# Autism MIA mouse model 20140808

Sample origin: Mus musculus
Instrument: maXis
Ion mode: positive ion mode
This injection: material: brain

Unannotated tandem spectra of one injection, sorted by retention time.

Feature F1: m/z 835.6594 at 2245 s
125.003/19
136.116/25
137.127/21
146.981/55
147.994/19
184.074/100
185.079/24
226.950/35
264.274/20
351.213/20
487.301/26
573.474/26
650.589/29
651.514/24
651.562/21
654.627/26
763.792/22
776.570/30
785.676/24
832.587/69
833.625/65
835.665/23

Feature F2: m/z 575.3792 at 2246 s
183.116/11
232.207/13
234.147/17
272.976/10
277.174/12
285.105/15
293.176/13
301.146/31
304.148/11
333.249/13
375.196/10
389.303/12
397.735/15
406.768/15
411.780/11
412.777/14
423.290/10
427.778/12
573.331/14
573.431/12
573.480/11
575.375/100

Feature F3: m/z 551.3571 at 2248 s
142.941/34
194.997/27
270.141/29
271.227/26
273.133/28
283.134/25
287.140/27
289.179/35
309.165/34
321.199/27
365.261/26
393.747/25
394.762/35
411.312/36
439.299/33
485.231/30
542.453/28
545.974/29
549.264/27
549.339/27
549.429/30
551.363/100

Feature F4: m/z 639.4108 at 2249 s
146.027/19
169.068/18
193.130/22
216.144/19
251.165/20
272.923/19
277.850/25
283.271/56
290.709/19
292.121/20
311.292/26
323.194/19
329.798/26
345.209/24
375.209/21
468.278/20
483.966/25
528.809/19
593.352/21
629.911/19
630.895/20
639.406/100

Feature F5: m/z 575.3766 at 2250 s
91.859/15
105.069/18
117.075/11
155.006/13
163.009/16
168.057/13
258.111/13
277.177/15
301.139/28
322.230/16
337.246/11
377.064/16
392.344/12
394.743/17
489.252/11
515.235/14
515.269/11
531.286/15
556.380/14
573.415/32
573.472/27
575.369/100

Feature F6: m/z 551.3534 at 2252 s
107.082/17
141.053/19
142.937/25
159.070/16
171.070/14
171.120/14
199.100/15
200.098/14
213.010/16
264.287/17
271.152/23
287.150/17
311.197/21
372.902/18
420.317/15
465.228/15
481.319/17
511.279/14
547.355/20
549.208/15
549.400/26
551.351/100

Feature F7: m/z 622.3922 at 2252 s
109.108/38
146.981/35
173.139/40
184.075/68
227.138/41
244.165/46
260.169/34
295.240/35
340.362/44
351.217/45
366.037/50
375.406/35
394.249/35
417.342/36
418.343/58
430.509/40
445.339/41
601.362/51
619.392/100
619.447/38
620.414/35
622.390/83

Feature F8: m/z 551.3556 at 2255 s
167.060/16
181.080/12
184.067/12
227.114/14
298.322/13
313.172/11
313.227/11
329.221/11
332.878/16
346.026/14
355.144/16
409.310/12
463.805/11
483.380/12
512.291/14
533.276/13
536.491/12
547.876/12
548.378/26
548.556/11
549.851/12
551.357/100

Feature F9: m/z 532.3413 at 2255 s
125.097/30
147.125/26
176.111/28
194.207/31
216.063/26
234.056/22
256.077/25
299.963/25
319.225/24
331.197/25
345.158/23
361.305/22
391.321/38
392.318/39
393.771/28
426.315/23
464.353/22
514.328/33
529.486/22
530.412/30
530.456/22
532.347/100

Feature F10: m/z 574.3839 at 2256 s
111.040/36
120.966/42
147.127/40
163.014/43
184.073/29
185.078/32
191.110/29
205.204/26
269.139/38
273.123/29
275.957/29
317.135/29
372.963/29
376.192/29
389.311/41
415.229/31
449.250/43
533.286/28
571.409/28
572.394/37
572.432/31
574.376/100

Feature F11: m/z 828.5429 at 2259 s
137.127/30
146.979/72
163.085/49
173.107/29
184.071/63
319.864/33
361.233/30
389.023/37
418.066/33
418.766/31
476.298/47
625.492/38
645.506/30
647.501/63
649.512/38
756.535/33
771.492/32
799.508/32
810.584/38
824.547/31
826.602/32
828.548/100

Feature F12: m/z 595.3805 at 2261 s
111.044/10
115.114/12
142.063/12
184.069/9
202.077/9
204.149/12
219.140/11
230.130/12
243.135/10
295.687/13
313.329/12
391.305/9
504.311/10
523.300/9
524.278/9
530.466/9
531.414/13
549.339/11
562.862/11
593.369/12
593.658/12
595.381/100

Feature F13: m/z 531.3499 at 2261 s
149.095/15
205.198/17
285.246/16
289.145/16
295.910/15
343.191/15
355.174/16
360.334/17
367.126/18
389.653/26
392.338/15
403.274/24
419.209/16
431.876/18
465.129/17
476.346/15
498.075/16
511.913/15
529.397/15
529.512/16
529.825/16
531.351/100

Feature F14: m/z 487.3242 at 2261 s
117.071/14
135.047/13
148.954/22
255.155/16
263.083/12
285.875/15
286.955/11
330.655/10
360.236/11
376.944/17
392.242/12
398.957/11
420.167/12
421.235/16
449.777/16
465.198/13
467.069/13
471.096/12
485.284/12
485.318/29
485.376/28
487.320/100

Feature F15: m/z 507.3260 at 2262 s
126.060/88
146.983/59
150.999/53
160.998/92
244.893/69
286.150/98
286.750/66
291.154/69
328.172/58
363.216/75
385.739/86
419.242/59
437.181/73
458.144/68
467.306/64
468.342/56
469.371/86
475.307/61
503.347/71
504.288/81
505.325/100
505.374/78

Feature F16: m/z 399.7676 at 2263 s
85.904/30
129.986/27
137.044/27
149.095/34
177.136/29
198.977/32
218.951/29
240.099/28
295.216/32
299.161/30
306.177/30
312.201/29
321.210/79
322.205/29
330.206/30
331.230/30
339.217/100
341.962/34
363.209/26
387.334/38
392.844/40
397.319/53

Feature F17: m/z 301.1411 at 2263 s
118.885/86
131.092/87
138.891/59
160.974/50
163.146/87
176.134/70
185.145/77
212.242/86
259.131/61
278.875/79
285.693/11
286.218/55
298.340/59
299.168/100
299.213/71
299.371/36

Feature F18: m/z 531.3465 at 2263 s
105.002/30
123.130/36
218.064/29
225.831/38
296.132/39
347.993/27
391.321/73
392.368/30
442.373/25
448.285/26
459.068/47
461.213/30
464.370/29
506.193/32
514.346/50
515.361/34
528.270/26
529.215/26
529.362/33
529.379/37
529.815/29
531.348/100

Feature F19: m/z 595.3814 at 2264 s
101.058/13
112.054/13
137.092/13
142.054/14
175.157/18
183.100/15
184.072/18
209.079/18
226.955/13
228.143/14
240.146/20
260.146/14
317.008/15
343.232/14
453.190/15
522.504/18
545.143/14
574.388/16
588.031/14
592.365/14
592.878/16
595.381/100

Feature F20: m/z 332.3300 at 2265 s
92.057/31
166.121/21
195.175/5
207.140/34
222.016/40
235.134/27
240.262/30
268.281/23
269.243/20
275.095/13
280.934/21
287.154/32
297.296/14
300.156/23
332.328/100

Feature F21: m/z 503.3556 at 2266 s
184.067/21
193.091/21
210.124/28
210.969/17
289.199/23
304.169/17
311.102/21
321.238/26
323.870/16
367.221/21
369.293/19
381.300/16
413.282/18
419.262/30
444.252/19
461.256/32
461.269/20
462.273/19
501.226/18
501.379/17
501.811/27
503.353/100

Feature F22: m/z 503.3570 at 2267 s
138.985/9
195.000/15
203.167/7
240.090/7
251.127/8
265.096/8
281.180/9
289.148/7
326.348/7
341.300/10
342.307/7
437.289/8
444.273/8
445.322/9
445.359/7
459.217/9
461.265/9
461.311/8
475.305/8
501.270/8
501.340/10
503.356/100

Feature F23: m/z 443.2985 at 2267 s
108.109/18
161.128/12
163.012/13
176.975/15
180.959/15
181.016/13
184.070/15
241.887/13
278.748/19
285.754/15
323.034/16
339.221/18
345.025/13
382.252/15
403.278/15
406.218/20
413.306/17
420.823/12
429.816/13
441.290/20
441.387/13
443.294/100

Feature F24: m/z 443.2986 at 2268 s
95.084/13
163.151/12
181.811/8
219.098/13
242.989/11
243.130/10
258.005/9
265.115/12
285.196/11
291.181/12
364.426/13
374.231/9
386.044/8
397.382/10
398.758/10
423.364/8
441.280/32
441.310/20
441.351/9
441.386/13
441.766/13
443.294/100

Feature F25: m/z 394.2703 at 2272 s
94.908/17
118.917/19
149.023/45
150.020/25
184.070/18
209.125/22
228.200/21
249.080/22
289.236/16
294.215/26
309.176/17
317.167/18
345.742/26
349.289/18
358.231/21
380.361/19
381.219/35
391.246/17
392.190/19
392.279/30
392.321/25
394.272/100

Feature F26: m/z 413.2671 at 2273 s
118.913/7
145.096/6
147.072/6
163.009/10
189.018/5
245.216/10
245.241/5
271.175/8
273.179/7
301.139/5
301.173/6
302.133/7
303.152/8
337.210/11
339.236/6
342.326/6
349.192/5
372.211/6
400.316/6
411.187/6
411.297/10
413.265/100

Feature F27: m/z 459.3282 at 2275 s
118.978/17
120.056/23
156.067/23
184.073/20
193.133/18
315.275/17
328.211/22
337.173/13
359.206/16
371.206/19
400.249/19
414.164/18
431.239/16
436.200/17
439.325/13
456.332/13
457.148/19
457.178/16
457.221/20
457.280/11
457.374/15
459.328/100

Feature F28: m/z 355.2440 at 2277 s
130.163/11
175.215/12
222.096/8
235.994/7
240.247/11
259.028/9
279.107/8
287.042/9
312.187/8
313.284/12
317.826/10
331.300/6
332.291/11
342.702/8
353.198/8
353.250/9
353.294/9
355.244/100

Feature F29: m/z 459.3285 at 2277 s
119.891/9
123.075/11
136.934/12
154.937/8
201.004/14
224.127/15
228.922/18
229.132/9
289.182/8
297.252/12
317.171/13
327.149/15
369.289/10
397.136/10
425.350/15
438.296/15
439.316/10
457.199/12
457.242/9
457.340/9
457.412/13
459.330/100

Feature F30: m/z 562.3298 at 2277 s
104.103/58
163.024/25
252.266/25
260.843/19
276.145/32
276.185/19
293.189/21
341.242/22
406.719/21
453.266/21
459.230/23
491.317/19
503.253/24
504.253/21
505.249/22
520.302/21
547.341/20
559.392/70
559.513/18
560.386/34
560.542/19
562.327/100

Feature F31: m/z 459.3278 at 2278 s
151.114/8
171.070/11
188.060/10
217.207/10
221.048/6
222.004/5
249.786/8
296.244/5
333.132/5
363.151/7
370.123/10
389.207/8
391.293/10
407.008/11
412.760/5
438.300/7
443.247/8
456.302/5
456.396/7
457.267/10
457.347/8
459.329/100

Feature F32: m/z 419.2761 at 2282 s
52.034/18
154.998/32
182.020/23
277.134/23
287.973/4
308.232/30
321.135/18
334.164/21
355.245/14
399.302/23
407.493/19
416.284/46
416.331/13
417.208/26
417.308/31
419.280/100

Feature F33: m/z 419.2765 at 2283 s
98.064/18
116.053/19
155.036/18
155.070/21
186.066/12
311.189/15
321.163/15
321.203/13
335.179/13
337.659/22
340.221/14
344.209/17
349.162/13
349.244/17
399.755/19
405.229/15
416.307/18
417.066/14
417.284/18
417.293/13
417.308/28
419.277/100

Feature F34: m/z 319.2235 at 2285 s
107.086/12
127.038/11
127.053/6
162.986/8
176.111/6
184.065/13
205.991/12
273.150/8
294.137/11
306.319/8
316.010/5
316.375/6
317.126/14
317.196/16
319.223/100

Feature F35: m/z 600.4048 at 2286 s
101.062/32
159.115/34
174.960/32
184.070/100
227.174/44
232.977/43
240.100/35
281.161/54
311.239/38
323.320/33
339.020/31
345.202/32
367.119/32
508.034/31
536.298/38
581.320/53
597.384/93
597.419/95
597.477/31
598.418/39
598.892/35
600.410/66

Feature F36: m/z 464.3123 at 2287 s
111.044/92
141.003/68
156.075/82
172.068/75
173.097/87
188.071/53
199.095/72
215.082/62
240.981/65
259.903/67
288.777/68
319.331/60
321.135/73
395.283/57
399.256/100
400.280/62
406.230/58
454.257/58
461.260/55
461.291/88
461.790/68
462.299/80

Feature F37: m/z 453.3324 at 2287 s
68.897/20
198.024/12
204.208/18
225.081/20
242.973/15
261.141/15
303.153/19
359.259/15
382.166/20
384.717/21
387.244/8
405.373/17
407.477/14
413.260/30
414.261/21
419.225/11
435.312/24
438.396/19
451.224/11
451.287/20
453.328/100

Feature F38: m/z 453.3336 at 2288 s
213.097/17
218.125/20
223.128/21
242.066/18
298.312/26
313.220/17
353.265/27
368.270/13
395.790/18
401.216/16
404.285/26
407.321/22
407.996/15
413.254/40
413.280/56
414.083/20
414.278/27
415.261/17
421.455/26
451.195/20
451.355/18
453.331/100

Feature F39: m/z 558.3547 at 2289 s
122.098/83
124.023/79
168.108/100
225.144/73
284.220/88
312.292/81
347.170/87
357.212/75
362.936/67
365.243/85
401.005/73
408.028/71
421.276/90
502.353/71
503.254/67
511.360/81
531.308/88
547.434/96
555.273/77
555.377/71
555.925/79
558.347/79

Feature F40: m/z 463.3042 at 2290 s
127.042/9
156.077/7
167.100/8
171.068/8
171.099/12
184.076/9
187.077/9
195.139/7
215.091/9
240.136/10
243.119/8
244.893/10
339.272/10
345.017/7
357.197/10
357.727/8
410.196/8
460.320/8
460.774/9
461.302/17
461.347/18
463.300/100

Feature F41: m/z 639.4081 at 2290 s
104.101/19
133.083/16
184.073/36
215.143/20
248.745/16
249.146/16
258.814/22
281.861/18
283.263/32
304.176/22
311.290/18
414.277/25
488.272/17
510.201/17
524.371/19
532.620/20
547.332/16
584.128/17
605.386/18
617.892/20
637.535/17
639.403/100

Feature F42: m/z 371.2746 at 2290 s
188.977/15
226.174/12
268.265/12
275.003/23
283.258/10
283.292/16
301.166/13
302.209/16
307.148/10
316.173/16
329.192/10
330.250/12
334.888/16
339.309/10
355.227/16
365.429/15
368.425/16
369.213/14
369.259/14
369.283/14
369.394/35
371.273/100

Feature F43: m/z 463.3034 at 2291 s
156.062/7
170.096/9
173.186/10
183.122/9
186.088/8
192.779/10
218.087/8
230.945/8
235.177/7
329.242/9
333.194/7
336.152/7
337.157/8
340.291/9
377.219/7
381.281/7
407.743/7
460.271/9
460.313/7
460.825/10
461.266/12
463.301/100

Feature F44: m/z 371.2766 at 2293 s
215.099/12
262.190/14
274.113/4
283.255/14
299.058/17
324.168/11
324.318/14
351.284/10
368.427/29
369.235/18
369.268/18
369.440/19
371.276/100

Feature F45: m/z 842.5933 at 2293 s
104.105/23
117.068/28
137.130/21
146.982/40
184.070/39
217.201/31
272.106/22
453.309/22
478.318/25
485.218/21
500.341/24
588.322/22
595.470/39
599.481/23
659.540/41
662.450/23
674.925/21
701.575/21
719.511/21
778.546/23
780.567/37
842.587/100

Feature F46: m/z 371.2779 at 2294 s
162.122/13
170.141/12
260.965/12
261.036/12
267.270/13
273.196/17
283.262/14
289.193/8
299.172/15
327.290/11
329.254/10
336.305/15
368.354/10
368.418/18
369.152/15
369.232/11
369.252/22
369.309/14
369.340/15
369.387/10
369.440/28
371.278/100

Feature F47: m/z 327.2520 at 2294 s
188.783/13
207.054/16
268.269/15
282.252/11
285.280/14
303.278/13
304.166/12
304.297/17
325.124/17
325.207/13
327.252/100

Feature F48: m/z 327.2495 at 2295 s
127.902/77
130.056/85
138.005/83
187.017/100
226.160/68
285.277/66
325.212/81

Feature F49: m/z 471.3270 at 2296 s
112.879/21
123.077/28
146.119/36
155.024/25
191.182/33
259.122/32
261.113/28
299.781/25
311.246/35
337.258/25
343.237/25
350.249/25
407.298/21
466.323/22
467.844/32
468.167/22
468.295/74
468.803/56
469.207/28
469.292/53
469.540/27
471.329/100

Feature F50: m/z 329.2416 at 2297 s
87.021/19
96.097/13
104.857/17
129.945/18
225.078/20
227.171/30
229.795/10
240.892/18
243.008/27
248.146/3
259.112/27
286.305/27
302.811/26
327.179/21
327.245/100
327.308/22
327.369/16

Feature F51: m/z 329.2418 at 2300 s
142.125/12
197.225/12
203.768/14
210.230/11
218.005/10
240.272/11
246.123/13
249.727/9
258.286/12
270.177/11
270.834/9
273.146/11
276.181/11
290.153/11
305.057/16
307.221/15
316.180/13
327.200/11
327.251/100
327.678/9
327.703/10
329.241/43

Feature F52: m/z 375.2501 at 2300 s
76.966/25
110.908/20
136.862/19
212.138/13
269.175/16
294.072/21
310.212/18
342.242/24
345.039/13
363.258/29
372.284/28
373.120/21
373.155/19
373.432/11
375.254/100

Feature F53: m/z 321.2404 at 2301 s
135.148/5
178.977/25
186.963/28
235.134/26
253.066/12
261.183/27
283.198/17
291.225/32
294.219/24
308.833/41
319.194/50
319.220/100
319.251/41
319.315/40

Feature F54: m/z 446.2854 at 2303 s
202.122/44
273.117/76
297.207/65
305.172/50
326.316/34
329.203/34
343.228/35
363.239/46
377.172/52
395.331/30
405.133/48
408.779/46
411.292/34
417.209/30
418.229/48
429.251/37
431.301/18
443.143/51
443.302/45
444.295/33
444.309/59
446.284/100

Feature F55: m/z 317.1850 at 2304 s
144.130/21
233.099/19
240.753/13
245.085/19
288.821/7
290.194/14
292.010/20
297.221/16
312.981/24
315.163/31
315.202/24
317.187/100

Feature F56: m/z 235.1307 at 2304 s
81.109/93
164.113/100
202.867/61
212.022/63
233.114/57

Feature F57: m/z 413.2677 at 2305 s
138.093/18
146.085/14
190.111/11
246.111/12
268.223/14
271.152/10
279.180/10
281.224/11
301.137/25
315.166/12
319.310/14
337.214/16
341.242/13
362.800/12
376.185/13
384.265/13
395.225/13
410.272/11
411.092/10
411.139/14
411.190/10
413.271/100

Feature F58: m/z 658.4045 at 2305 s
146.983/23
175.139/20
196.140/21
214.135/20
221.146/21
252.131/23
260.150/20
268.170/27
289.152/19
319.250/24
330.941/23
365.262/23
403.241/21
438.288/30
475.331/29
476.352/45
490.789/23
510.327/24
612.408/21
631.410/19
655.410/28
658.397/100

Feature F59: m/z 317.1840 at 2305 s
128.048/24
155.053/18
163.113/21
175.010/26
183.084/25
227.022/37
233.099/43
245.083/25
277.721/39
292.074/28
298.323/26
315.158/39
315.230/26
317.186/100

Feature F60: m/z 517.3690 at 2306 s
136.930/24
216.060/16
223.060/16
235.134/29
247.151/18
313.281/16
318.398/21
365.266/20
373.167/12
387.221/13
415.270/13
417.237/20
429.314/19
445.213/13
478.306/15
495.266/19
514.322/25
515.282/17
515.303/24
515.357/30
515.777/18
517.369/100
